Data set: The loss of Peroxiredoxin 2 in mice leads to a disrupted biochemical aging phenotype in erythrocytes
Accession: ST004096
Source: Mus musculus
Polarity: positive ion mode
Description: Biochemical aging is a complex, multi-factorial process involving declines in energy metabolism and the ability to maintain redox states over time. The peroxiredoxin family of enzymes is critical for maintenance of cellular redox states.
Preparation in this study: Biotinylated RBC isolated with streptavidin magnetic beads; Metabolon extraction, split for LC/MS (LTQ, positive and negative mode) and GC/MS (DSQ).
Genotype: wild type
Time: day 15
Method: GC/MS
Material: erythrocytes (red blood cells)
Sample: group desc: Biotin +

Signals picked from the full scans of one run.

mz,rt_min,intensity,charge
340.5,16.49,1.5e5,-
328.0,16.49,8.0e4,-
431.2,16.49,6.4e4,-
416.1,16.50,6.5e4,-
206.2,16.50,2.2e5,-
339.6,16.50,6.2e4,-
72.5,16.51,2.7e5,-
219.1,16.51,8.0e4,-
71.4,16.51,7.5e4,-
280.4,16.51,1.7e5,-
176.9,16.51,1.1e5,-
430.1,16.51,7.5e4,-
222.5,16.51,7.2e4,-
401.1,16.51,6.5e4,-
97.3,16.51,6.2e4,-
179.1,16.51,7.1e4,-
248.3,16.51,5.9e4,-
78.2,16.51,5.9e4,-
119.0,16.52,1.1e5,-
89.1,16.52,7.9e4,1
342.8,16.52,7.5e4,-
72.0,16.52,7.6e4,-
253.1,16.53,1.2e5,-
295.2,16.53,6.5e4,-
132.3,16.53,6.2e4,-
195.1,16.54,7.0e4,-
205.6,16.54,1.5e5,-
279.3,16.54,8.5e4,-
355.1,16.54,1.6e5,-
210.1,16.54,8.9e4,-
357.1,16.54,7.6e4,-
324.7,16.55,8.8e4,-
131.1,16.55,1.0e5,-
177.2,16.55,6.7e4,-
339.7,16.55,6.6e4,-
400.7,16.55,6.1e4,-
251.1,16.56,9.1e4,-
194.1,16.56,7.6e4,-
268.1,16.56,7.5e4,-
203.7,16.56,6.6e4,-
430.2,16.56,9.6e4,-
121.2,16.56,7.3e4,-
415.4,16.56,7.3e4,-
248.9,16.56,1.1e5,-
95.2,16.57,9.9e4,-
192.2,16.57,1.6e5,-
204.7,16.58,8.4e4,-
266.1,16.58,7.6e4,-
148.8,16.58,6.9e4,-
204.2,16.58,1.2e5,-
401.2,16.58,9.2e4,-
428.6,16.58,7.1e4,-
133.4,16.58,7.1e4,-
326.6,16.59,1.0e5,-
269.2,16.59,7.0e4,-
324.2,16.59,6.9e4,-
120.1,16.59,6.3e4,-
191.9,16.60,1.9e5,-
149.4,16.60,7.1e4,-
343.1,16.61,1.5e5,-
280.3,16.61,1.6e5,-
146.3,16.61,1.3e5,-
430.1,16.62,7.1e4,-
195.1,16.62,8.1e4,-
222.2,16.62,6.9e4,-
295.2,16.62,6.6e4,-
132.5,16.63,1.4e5,-
58.8,16.63,6.3e4,-
194.2,16.63,1.0e5,-
197.1,16.63,7.2e4,-
220.3,16.63,6.2e4,-
339.3,16.64,6.1e4,-
176.6,16.64,8.0e4,-
145.2,16.64,7.9e4,-
119.2,16.64,7.3e4,-
134.1,16.64,7.1e4,-
340.5,16.65,1.1e5,-
326.0,16.65,9.4e4,-
55.1,16.66,7.4e4,-
77.4,16.66,6.7e4,-
77.0,16.66,6.7e4,-
356.3,16.67,8.0e4,-
400.9,16.67,7.4e4,-
95.7,16.68,1.3e5,-
279.8,16.68,9.2e4,-
163.0,16.68,1.1e5,-
415.0,16.68,8.4e4,-
146.1,16.68,1.3e5,-
328.2,16.68,7.0e4,-
206.2,16.69,2.7e5,-
429.1,16.70,1.7e5,-
327.0,16.70,1.5e5,-
355.1,16.70,1.5e5,-
205.6,16.70,1.5e5,-
96.8,16.70,8.1e4,-
219.9,16.70,7.5e4,-
71.5,16.70,7.3e4,-
146.6,16.70,2.1e5,-
204.6,16.71,8.1e4,-
179.1,16.71,7.3e4,-
219.0,16.71,7.1e4,-
209.9,16.71,9.2e4,-
266.8,16.71,1.5e5,-
269.1,16.71,6.9e4,-
204.1,16.72,9.4e4,-
295.0,16.72,6.7e4,-
415.3,16.73,6.2e4,-
264.7,16.73,7.5e4,-
222.1,16.73,5.9e4,-
117.1,16.73,6.2e4,-
195.1,16.74,7.7e4,-
119.0,16.75,1.0e5,-
340.3,16.75,8.6e4,-
95.3,16.75,7.2e4,-
203.7,16.75,7.2e4,-
430.9,16.75,6.9e4,-
295.2,16.75,6.4e4,-
266.1,16.75,6.4e4,-
135.0,16.76,1.5e5,-
279.1,16.76,7.6e4,-
356.1,16.76,6.6e4,-
162.6,16.76,8.3e4,-
249.1,16.77,1.0e5,-
103.0,16.77,6.0e4,-
490.2,16.77,6.0e4,-
205.5,16.77,1.3e5,-
145.2,16.77,1.0e5,-
325.6,16.77,9.6e4,-
197.1,16.77,6.5e4,-
133.8,16.77,6.5e4,-
135.2,16.78,1.1e5,-
220.8,16.78,1.4e5,-
279.6,16.78,8.7e4,-
146.2,16.78,9.7e4,-
328.0,16.79,8.2e4,-
265.3,16.79,7.7e4,-
284.3,16.79,6.1e4,-
415.0,16.79,9.4e4,-
131.2,16.79,6.0e4,-
205.1,16.80,1.6e5,-
210.2,16.80,7.6e4,-
95.3,16.80,8.0e4,-
343.1,16.81,1.6e5,-
313.1,16.81,6.4e4,1
430.3,16.81,6.7e4,-
279.4,16.81,6.3e4,-
72.4,16.81,2.6e5,-
203.1,16.81,8.7e4,-
431.1,16.81,6.8e4,-
95.9,16.82,1.8e5,-
251.1,16.82,8.4e4,-
132.5,16.82,7.0e4,-
204.7,16.82,9.0e4,-
192.1,16.83,1.5e5,-
135.1,16.83,1.4e5,-
97.1,16.83,6.6e4,-
65.9,16.84,6.2e4,-
194.3,16.84,6.2e4,-
266.7,16.84,1.5e5,-
149.1,16.84,9.7e4,-
295.1,16.84,6.8e4,-
248.9,16.84,6.2e4,-
429.1,16.85,1.5e5,-
339.3,16.85,6.0e4,-
326.1,16.85,7.9e4,-
222.0,16.85,8.2e4,-
178.9,16.85,6.9e4,-
125.2,16.85,6.4e4,-
204.6,16.86,8.6e4,-
194.1,16.86,6.5e4,-
59.1,16.86,9.4e4,-
71.7,16.87,7.6e4,-
327.7,16.87,6.3e4,-
280.4,16.87,2.3e5,-
253.2,16.88,8.2e4,-
78.0,16.88,6.6e4,-
269.1,16.88,6.0e4,-
197.2,16.88,8.0e4,-
279.4,16.88,6.0e4,-
325.3,16.88,7.5e4,-
357.1,16.89,6.7e4,-
401.1,16.90,6.8e4,-
279.9,16.90,9.8e4,-
222.3,16.90,6.7e4,-
71.7,16.90,7.8e4,-
340.0,16.90,7.1e4,-
115.0,16.90,6.5e4,-
430.1,16.91,1.2e5,-
253.0,16.91,6.1e4,-
204.2,16.91,6.0e4,-
133.3,16.91,1.9e5,-
176.9,16.91,7.4e4,-
97.0,16.91,6.4e4,-
279.0,16.91,6.3e4,-
176.0,16.91,5.9e4,-
415.3,16.92,7.9e4,-
431.2,16.93,6.1e4,-
204.8,16.94,1.1e5,-
95.6,16.94,7.8e4,-
265.1,16.95,1.8e5,-
